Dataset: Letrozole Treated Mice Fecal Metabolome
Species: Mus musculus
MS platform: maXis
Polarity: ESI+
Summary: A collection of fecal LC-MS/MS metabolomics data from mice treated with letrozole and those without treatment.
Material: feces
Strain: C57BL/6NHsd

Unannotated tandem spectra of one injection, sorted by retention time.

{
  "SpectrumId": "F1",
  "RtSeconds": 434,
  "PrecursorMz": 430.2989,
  "ions": [[93.0655, 7], [109.1002, 10], [149.0938, 14], [156.1029, 7], [161.1351, 10], [181.0364, 7], [185.1311, 9], [206.1161, 8], [306.8620, 7], [430.2983, 100]]
}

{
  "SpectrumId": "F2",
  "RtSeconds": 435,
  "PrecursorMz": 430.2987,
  "ions": [[149.0896, 14], [153.1097, 7], [181.0655, 7], [198.1235, 8], [231.1240, 8], [240.1396, 13], [255.2002, 7], [297.1417, 10], [385.1698, 7], [430.3009, 100]]
}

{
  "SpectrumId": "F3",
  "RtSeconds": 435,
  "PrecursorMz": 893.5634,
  "ions": [[337.1061, 5], [485.2996, 16], [486.3202, 5], [487.2525, 100], [487.3225, 7], [488.2585, 15], [489.2542, 22], [490.2537, 8], [491.2589, 6], [509.2779, 4]]
}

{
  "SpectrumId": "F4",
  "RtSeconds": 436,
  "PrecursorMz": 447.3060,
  "ions": [[135.1128, 10], [166.0963, 12], [167.0578, 10], [205.1378, 10], [320.0914, 14], [333.0998, 11], [389.1712, 12], [429.2987, 100], [430.2986, 14], [432.3034, 11]]
}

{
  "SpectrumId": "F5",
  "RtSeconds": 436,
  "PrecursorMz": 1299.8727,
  "ions": [[225.1068, 9], [487.1815, 10], [487.2515, 100], [488.2571, 16], [489.2538, 28], [891.1356, 10], [893.5652, 21], [894.5636, 16], [895.5598, 11], [1070.8468, 9]]
}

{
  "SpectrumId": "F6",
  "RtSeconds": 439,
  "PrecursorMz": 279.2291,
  "ions": [[105.0650, 8], [107.0783, 8], [121.0221, 16], [135.1078, 8], [148.9873, 9], [149.0208, 100], [149.0903, 8], [150.0202, 11], [169.0462, 9], [187.0373, 7]]
}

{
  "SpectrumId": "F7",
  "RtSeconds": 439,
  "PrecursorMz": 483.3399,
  "ions": [[98.9864, 9], [105.0294, 10], [149.0919, 9], [151.0716, 30], [337.0974, 20], [338.1049, 10], [341.3010, 24], [398.2467, 10], [481.3282, 25], [483.3406, 100]]
}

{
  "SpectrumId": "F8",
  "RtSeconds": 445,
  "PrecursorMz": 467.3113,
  "ions": [[133.0835, 7], [170.0745, 8], [209.1527, 8], [231.1731, 8], [269.0827, 8], [276.1999, 8], [317.2413, 13], [339.2326, 9], [349.2371, 8], [467.3142, 100]]
}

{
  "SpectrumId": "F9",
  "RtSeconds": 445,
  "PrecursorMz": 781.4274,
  "ions": [[337.1031, 39], [338.1020, 6], [467.3107, 100], [468.3127, 23], [469.3206, 3]]
}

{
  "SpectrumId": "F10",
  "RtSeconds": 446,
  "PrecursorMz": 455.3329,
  "ions": [[95.0872, 9], [115.0335, 15], [155.0035, 9], [187.1441, 9], [211.0553, 7], [211.1497, 8], [219.1225, 8], [307.1492, 7], [364.3152, 8], [455.3332, 100]]
}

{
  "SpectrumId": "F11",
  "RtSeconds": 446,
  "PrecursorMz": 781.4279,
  "ions": [[175.1299, 4], [337.1017, 46], [338.1051, 11], [339.1015, 3], [363.1594, 2], [455.3376, 5], [467.3125, 100], [468.3140, 38], [469.3200, 8]]
}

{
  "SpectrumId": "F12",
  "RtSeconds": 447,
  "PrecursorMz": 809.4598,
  "ions": [[134.0886, 6], [143.0887, 7], [337.1010, 7], [365.1322, 100], [366.1317, 15], [467.3159, 65], [468.3141, 7], [551.0691, 6], [752.4209, 6], [790.7773, 6]]
}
